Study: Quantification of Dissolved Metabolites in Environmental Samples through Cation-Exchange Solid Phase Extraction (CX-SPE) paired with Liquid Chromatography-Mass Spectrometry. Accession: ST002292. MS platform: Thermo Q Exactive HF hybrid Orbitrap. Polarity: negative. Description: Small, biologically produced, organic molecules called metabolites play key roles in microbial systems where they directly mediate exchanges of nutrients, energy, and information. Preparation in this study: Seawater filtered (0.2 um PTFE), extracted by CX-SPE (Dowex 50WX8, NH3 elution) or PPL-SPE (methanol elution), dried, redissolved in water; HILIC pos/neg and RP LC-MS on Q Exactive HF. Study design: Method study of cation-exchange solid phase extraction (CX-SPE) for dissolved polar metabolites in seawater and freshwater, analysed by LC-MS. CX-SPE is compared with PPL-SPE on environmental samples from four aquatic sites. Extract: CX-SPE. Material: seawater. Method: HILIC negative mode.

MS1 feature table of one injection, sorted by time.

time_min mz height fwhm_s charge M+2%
12.32 137.002 4.7e4 7 - -
12.32 118.951 4.1e4 36 - -
12.34 61.036 6.1e4 19 - -
12.34 193.014 5.4e4 14 - -
12.34 176.997 5.0e4 12 - -
12.36 61.017 1.0e5 8 - -
12.36 195.906 4.3e4 22 - -
12.37 61.027 5.7e4 35 - -
12.39 113.023 4.6e4 13 - -
12.39 195.992 4.4e4 7 - -
12.40 428.851 4.0e4 56 - -
12.42 114.935 9.8e4 23 - -
12.42 166.014 4.7e4 15 - -
12.44 122.035 2.6e5 7 1 -
12.44 172.062 1.4e5 7 - -
12.44 121.040 1.4e5 16 - -
12.44 116.024 1.1e5 8 - -
12.44 177.040 1.1e5 53 - -
12.44 119.060 8.6e4 15 - -
12.44 243.100 7.8e4 10 - -
12.44 196.063 5.5e4 10 - -
12.44 162.030 4.5e4 27 - -
12.44 61.004 4.5e4 7 - -
12.44 185.046 4.2e4 53 - -
12.46 146.965 1.7e5 232 - -
12.46 144.056 1.6e5 11 - -
12.46 160.051 9.5e4 7 - -
12.46 146.035 8.2e4 12 - -
12.46 89.013 7.9e4 8 - -
12.46 201.078 7.9e4 6 - -
12.46 183.067 7.3e4 8 - -
12.46 156.056 7.3e4 7 - -
12.46 255.100 4.0e4 18 - -
12.49 242.997 8.3e4 13 - -
12.49 189.040 6.6e4 51 - -
12.49 120.994 4.9e4 7 - -
12.50 227.002 4.3e4 12 - -
12.54 61.996 2.2e5 8 - -
12.55 202.018 7.5e4 25 - -
12.57 122.035 1.9e5 9 - -
12.57 245.972 7.7e4 14 - -
12.59 125.899 8.0e4 30 - -
12.62 194.906 2.2e5 6 - -
12.62 117.928 5.4e4 11 - -
12.62 227.087 4.3e4 25 - -
12.64 61.001 2.7e5 6 - -
12.64 351.144 4.6e4 7 - -
12.64 587.061 4.3e4 10 - -
12.64 178.062 4.0e4 28 - -
12.67 391.124 1.2e5 10 - -
12.67 399.155 5.5e4 12 - -
12.67 157.086 4.8e4 13 - -
12.69 416.146 3.2e5 9 - -
12.69 375.132 3.1e5 12 - -
12.69 481.096 1.1e5 10 - -
12.69 397.114 1.1e5 11 - -
12.69 388.123 6.5e4 7 - -
12.69 503.078 4.7e4 14 - -
12.70 180.926 5.7e4 76 - -
12.70 76.003 4.7e4 33 - -
12.70 415.142 4.0e4 10 - -
12.73 129.018 5.5e4 30 - -
12.73 61.027 5.3e4 22 - -
12.75 120.037 1.4e5 10 - -
12.75 227.085 4.5e4 15 - -
12.77 102.027 1.3e5 11 - -
12.78 170.009 6.3e4 10 - -
12.78 232.991 5.4e4 11 - -
12.80 122.035 1.8e5 9 - -
12.80 192.998 1.0e5 11 - -
12.80 167.997 7.1e4 11 - -
12.80 143.026 5.7e4 8 - -
12.83 139.006 1.4e5 63 - -
12.83 114.935 1.2e5 19 - -
12.83 175.024 1.0e5 38 - -
12.85 205.504 5.3e4 12 - -
12.85 61.036 4.8e4 14 - -
12.88 61.001 2.3e5 5 - -
12.90 217.072 4.2e4 18 - -
12.91 122.035 2.1e5 10 - -
12.91 114.935 9.7e4 8 - -
12.91 151.051 5.1e4 10 - -
12.91 196.063 4.7e4 15 - -
12.93 87.008 8.7e4 31 - -
12.93 116.959 6.9e4 98 - -
12.93 125.899 6.8e4 7 - -
12.93 92.927 4.3e4 72 - -
12.95 144.975 1.7e5 224 - -
12.96 145.014 7.6e4 16 - -
12.96 182.009 4.4e4 56 - -
12.96 136.936 4.0e4 20 - -
12.98 74.961 4.2e4 78 - -
12.99 212.020 5.7e4 7 - -
13.03 114.935 8.2e4 4 - -
13.06 122.035 2.1e5 11 - -
13.06 61.036 5.2e4 26 - -
13.06 417.976 4.8e4 31 - -
13.08 125.899 6.5e4 27 - -
13.08 117.928 4.7e4 7 - -
13.09 61.002 8.3e4 14 - -
13.09 61.027 4.5e4 19 - -
13.09 227.083 4.0e4 7 - -
13.11 286.891 4.2e4 93 - -
13.13 139.937 4.3e4 28 - -
13.16 136.051 2.8e5 7 - -
13.17 114.935 1.0e5 22 - -
13.19 246.898 4.8e4 89 - -
13.19 258.921 4.3e4 18 - -
13.21 216.993 6.8e4 14 - -
13.24 119.946 6.6e4 52 - -
13.32 124.051 1.3e5 5 - -
13.34 115.003 2.0e5 32 - -
13.34 163.024 1.6e5 34 - -
13.34 416.843 5.4e4 81 - -
13.34 117.045 4.0e4 19 - -
13.36 110.071 4.7e4 22 - -
13.39 134.017 9.7e4 28 - -
13.39 101.980 4.8e4 86 - -
13.39 228.981 4.5e4 13 - -
13.41 294.904 2.9e5 92 - -
13.42 400.869 1.6e5 89 - -
13.42 181.014 1.1e5 16 - -
13.44 107.986 1.1e5 13 - -
13.46 194.906 2.1e5 6 - -
13.46 61.017 7.3e4 9 - -
13.46 245.013 5.4e4 14 - -
13.46 61.004 5.0e4 19 - -
13.46 134.894 4.4e4 6 - -
13.46 117.928 4.4e4 3 - -
13.46 84.990 4.3e4 51 - -
13.48 122.035 2.2e5 31 - -
13.48 124.051 1.5e5 18 - -
13.48 76.987 4.4e4 20 - -
13.48 237.090 4.1e4 42 - -
13.49 216.981 7.2e4 13 - -
13.51 158.035 4.0e4 36 - -
13.52 114.935 8.9e4 11 - -
13.52 76.003 4.9e4 10 - -
13.54 204.913 1.1e5 99 - -
13.59 210.079 1.0e5 17 - -
13.59 79.029 4.1e4 19 - -
13.61 178.934 4.7e4 70 - -
13.66 61.997 2.2e5 3 - -
13.67 152.986 1.3e5 16 - -
13.71 350.870 6.8e4 98 - -
13.72 210.059 1.8e5 27 - -
13.72 141.000 1.4e5 166 - -
13.72 125.899 7.2e4 30 - -
13.72 109.941 5.8e4 80 - -
13.72 226.994 4.7e4 16 - -
13.72 199.062 4.4e4 64 - -
13.72 96.987 4.0e4 64 - -
13.74 244.906 1.1e5 95 - -
13.74 139.006 1.1e5 11 - -
13.74 230.105 6.0e4 17 - -
13.74 256.086 4.7e4 24 - -
13.74 173.035 4.5e4 16 - -
13.74 255.100 4.1e4 9 - -
13.76 170.004 7.5e4 10 - -
13.76 82.960 4.6e4 18 - -
13.77 108.019 1.4e5 23 - -
13.77 188.057 9.2e4 8 - -
13.77 164.082 7.0e4 38 - -
13.77 104.024 5.9e4 11 - -
13.77 61.027 5.4e4 32 - -
13.77 138.941 4.7e4 27 - -
13.77 94.040 4.7e4 38 - -
13.79 175.062 2.7e5 26 - -
13.79 147.067 2.4e5 69 - -
13.79 124.051 1.8e5 20 - -
13.79 133.040 1.7e5 8 - -
13.79 144.056 1.7e5 42 - -
13.79 119.024 1.7e5 4 - -
13.79 172.062 1.6e5 12 - -
13.79 116.024 1.5e5 11 - -
13.79 187.062 1.5e5 14 - -
13.79 160.051 1.4e5 16 - -
13.79 89.013 1.3e5 4 - -
13.79 202.073 1.3e5 17 - -
13.79 216.089 1.3e5 6 - -
13.79 215.002 1.3e5 13 - -
13.79 185.083 1.2e5 7 - -
13.79 184.062 1.1e5 21 - -
13.79 146.035 1.0e5 8 - -
13.79 174.067 9.8e4 8 - -
13.79 228.089 9.4e4 12 - -
13.79 156.056 9.0e4 5 - -
13.79 120.019 9.0e4 11 - -
13.79 191.094 8.6e4 8 - -
13.79 158.046 8.6e4 15 - -
13.79 135.056 8.5e4 42 - -
13.79 225.089 8.3e4 20 - -
13.79 183.067 8.0e4 21 - -
13.79 146.054 6.9e4 8 - -
13.79 178.062 6.8e4 24 - -
13.79 193.073 6.8e4 24 - -
13.79 142.040 6.8e4 12 - -
13.79 200.057 6.6e4 10 - -
13.79 196.063 6.4e4 5 - -
13.79 179.057 6.4e4 53 - -
13.79 95.060 6.1e4 8 - -
13.79 169.051 6.0e4 41 - -
13.79 243.100 5.9e4 50 - -
13.79 122.071 5.5e4 17 - -
13.79 211.074 5.4e4 62 - -
13.79 176.082 5.0e4 83 - -
13.79 84.027 4.9e4 91 - -
13.79 117.045 4.8e4 10 - -
13.79 93.045 4.7e4 19 - -
13.79 188.094 4.3e4 51 - -
13.79 176.057 4.3e4 25 - -
13.79 149.054 4.3e4 28 - -
13.79 240.089 4.1e4 17 - -
13.79 176.046 4.1e4 7 - -
13.79 155.036 4.1e4 15 - -
13.80 61.998 7.5e4 9 - -
13.80 124.001 5.3e4 34 - -
13.82 92.049 1.5e5 418 - -
13.84 100.003 4.5e4 77 - -
13.85 61.996 3.0e5 14 - -
13.85 122.024 4.8e4 14 - -
13.87 166.957 1.6e5 207 - -
13.87 183.491 5.9e4 15 - -
13.87 227.080 5.7e4 37 - -
13.87 158.035 4.8e4 66 - -
13.89 155.988 1.1e5 15 - -
13.90 139.006 1.2e5 34 - -
13.90 125.899 6.9e4 24 - -
13.90 281.052 6.2e4 17 - -
13.90 78.958 4.1e4 74 - -
13.92 99.988 1.7e5 17 - -
13.92 138.977 1.6e5 13 - -
13.92 197.999 6.8e4 16 - -
13.93 122.035 2.4e5 11 - -
13.93 132.020 5.0e4 26 - -
13.95 114.935 1.1e5 5 - -
13.95 115.029 4.3e4 37 - -
14.00 87.008 1.1e5 97 - -
14.00 135.030 5.1e4 19 - -
14.00 61.026 5.0e4 10 - -
14.02 122.035 2.8e5 6 - -
14.02 93.008 1.8e5 18 - -
14.02 61.017 8.2e4 20 - -
14.02 199.073 4.3e4 39 - -
14.03 61.002 1.4e5 21 - -
14.03 440.861 7.5e4 88 - -
14.06 310.878 8.2e4 92 - -
14.06 78.918 7.3e4 73 - -
14.06 104.024 5.4e4 25 - -
14.06 116.034 4.5e4 24 - -
14.06 149.054 4.5e4 22 - -
14.08 264.899 4.9e4 18 - -
14.10 177.981 5.4e4 14 - -
14.10 76.003 5.0e4 28 - -
14.10 233.155 4.7e4 17 - -
14.11 122.035 2.6e5 6 - -
14.11 92.032 4.3e4 71 - -
14.11 228.982 4.1e4 13 - -
14.11 180.996 4.0e4 19 - -
14.11 187.098 4.0e4 82 - -
14.15 268.925 9.7e4 91 - -
14.16 334.897 2.3e5 91 - -
14.16 110.939 9.7e4 39 - -
14.16 204.005 5.9e4 13 - -
14.16 330.871 4.2e4 24 - -
14.18 108.019 1.6e5 25 - -
14.21 227.078 5.4e4 19 - -
14.23 114.935 9.0e4 12 - -
14.23 180.981 5.3e4 20 - -
14.24 61.997 2.5e5 4 - -
14.28 101.023 1.0e5 145 - -
14.28 258.922 4.6e4 26 - -
14.28 180.077 4.3e4 38 - -
14.29 122.035 2.8e5 11 - -
14.29 136.942 1.5e5 42 - -
14.29 76.003 6.3e4 6 - -
14.29 212.016 6.0e4 24 - -
14.29 143.035 4.3e4 21 - -
14.29 237.090 4.0e4 36 - -
14.31 194.906 1.8e5 5 - -
14.31 222.008 4.8e4 10 - -
14.33 328.933 2.1e5 17 1 -
14.33 168.981 1.2e5 11 - -
14.33 434.898 8.3e4 16 - -
14.33 474.890 4.3e4 15 - -
14.34 79.956 2.8e5 16 - -
14.34 61.997 2.7e5 6 - -
14.34 158.975 9.9e4 15 - -
14.34 125.899 6.8e4 14 - -
14.34 112.998 4.5e4 12 - -
14.36 262.961 3.2e5 16 - -
14.36 149.008 2.9e5 26 - -
14.36 171.983 2.8e5 20 - -
14.36 374.952 2.5e5 13 1 -
14.36 424.963 1.9e5 10 - -
14.36 452.930 1.2e5 10 - -
14.36 156.996 1.2e5 17 - -
14.36 114.935 9.6e4 6 - -
14.36 446.945 6.2e4 10 - -
14.36 320.936 4.4e4 19 - -
14.37 100.986 2.4e5 14 - -
14.37 118.998 2.0e5 26 - -
14.37 95.013 1.6e5 14 - -
14.37 468.926 9.0e4 8 - -
14.37 63.961 5.0e4 24 - -
14.37 302.372 4.1e4 15 - -
14.39 220.976 5.0e4 8 - -
14.41 368.926 1.3e5 17 - -
14.42 285.965 7.3e4 18 - -
14.42 115.029 4.1e4 19 - -
14.44 122.035 2.0e5 5 - -
14.44 100.991 7.2e4 13 - -
14.44 312.964 5.6e4 10 - -
14.47 76.003 6.9e4 22 - -
14.47 205.073 5.7e4 23 - -
14.47 79.029 5.4e4 16 - -
14.47 211.074 4.4e4 21 - -
14.47 255.100 4.2e4 17 - -
14.47 185.046 4.0e4 23 - -
14.50 107.986 2.5e5 5 - -
14.52 95.024 2.2e5 77 - -
14.52 99.019 1.6e5 195 - -
14.52 203.056 4.7e4 21 - -
14.54 134.071 1.0e5 14 - -
14.54 114.935 8.9e4 13 - -
14.54 203.093 7.0e4 23 - -
14.54 104.024 6.5e4 20 - -
14.54 117.020 5.5e4 7 - -
14.54 137.046 5.2e4 47 - -
14.54 115.050 4.7e4 38 - -
14.54 169.052 4.0e4 25 - -
14.55 227.081 5.5e4 45 - -
14.57 61.001 2.1e5 11 - -
14.57 142.040 4.7e4 17 - -
14.57 158.072 4.4e4 25 - -
14.57 182.047 4.1e4 9 - -
14.59 124.051 2.2e5 36 - -
14.59 162.078 5.0e4 39 - -
14.59 146.965 4.2e4 13 - -
14.60 122.035 3.3e5 10 - -
14.60 204.497 3.1e5 17 2 -
14.60 66.009 2.5e5 14 - -
14.60 108.019 2.0e5 18 - -
14.60 69.008 1.1e5 8 - -
14.60 123.019 9.0e4 20 - -
14.60 84.019 8.0e4 25 - -
14.60 216.934 7.4e4 13 - -
14.60 160.062 7.4e4 32 - -
14.60 61.017 6.5e4 12 - -
14.60 191.057 6.4e4 29 - -
14.60 140.046 6.1e4 29 - -
14.60 115.014 5.5e4 12 - -
14.60 154.061 5.0e4 69 - -
14.60 217.985 4.8e4 8 - -
14.60 176.046 4.4e4 40 - -
14.60 116.034 4.4e4 16 - -
14.60 198.971 4.0e4 20 - -
14.62 198.954 6.7e4 30 - -
14.62 186.987 4.8e4 17 - -
14.62 84.027 4.3e4 16 - -
14.63 256.927 7.1e4 12 - -
14.63 150.962 6.9e4 20 - -
14.63 366.928 5.5e4 14 - -
14.63 268.925 4.3e4 18 - -
14.63 78.958 4.2e4 23 - -
14.65 96.969 1.3e5 112 - -
14.65 350.869 5.0e4 15 - -
14.65 292.894 4.1e4 10 - -
14.67 110.969 9.4e4 14 - -
14.67 143.035 4.3e4 14 - -
14.68 190.965 6.4e4 14 - -
14.70 287.954 8.9e4 16 - -
14.70 200.965 6.6e4 8 - -
14.70 330.871 6.5e4 16 - -
14.70 209.976 4.9e4 20 - -
14.72 264.899 1.3e5 14 - -
14.72 370.864 4.6e4 12 - -
14.72 252.902 4.3e4 11 - -
14.73 210.972 2.5e5 17 - -
14.73 212.132 6.0e4 47 - -
14.73 340.931 4.2e4 4 - -
14.75 224.906 2.3e5 13 - -
14.75 262.954 1.4e5 11 - -
14.75 300.866 8.9e4 8 - -
14.77 258.921 4.2e4 21 - -
14.78 270.939 2.1e5 8 - -
14.78 260.874 1.9e5 8 - -
14.78 358.841 9.7e4 6 - -
14.78 191.019 9.4e4 9 - -
14.78 380.823 8.0e4 6 - -
14.78 348.917 5.1e4 13 - -
14.78 402.805 4.0e4 5 - -
14.80 336.859 2.6e5 7 - -
14.80 270.926 1.6e5 5 - -
14.80 456.809 1.1e5 8 - -
14.80 576.758 9.4e4 5 - -
14.80 478.791 8.1e4 4 - -
14.81 226.003 1.4e5 6 - -
14.81 139.969 1.0e5 10 - -
14.81 95.983 7.9e4 5 - -
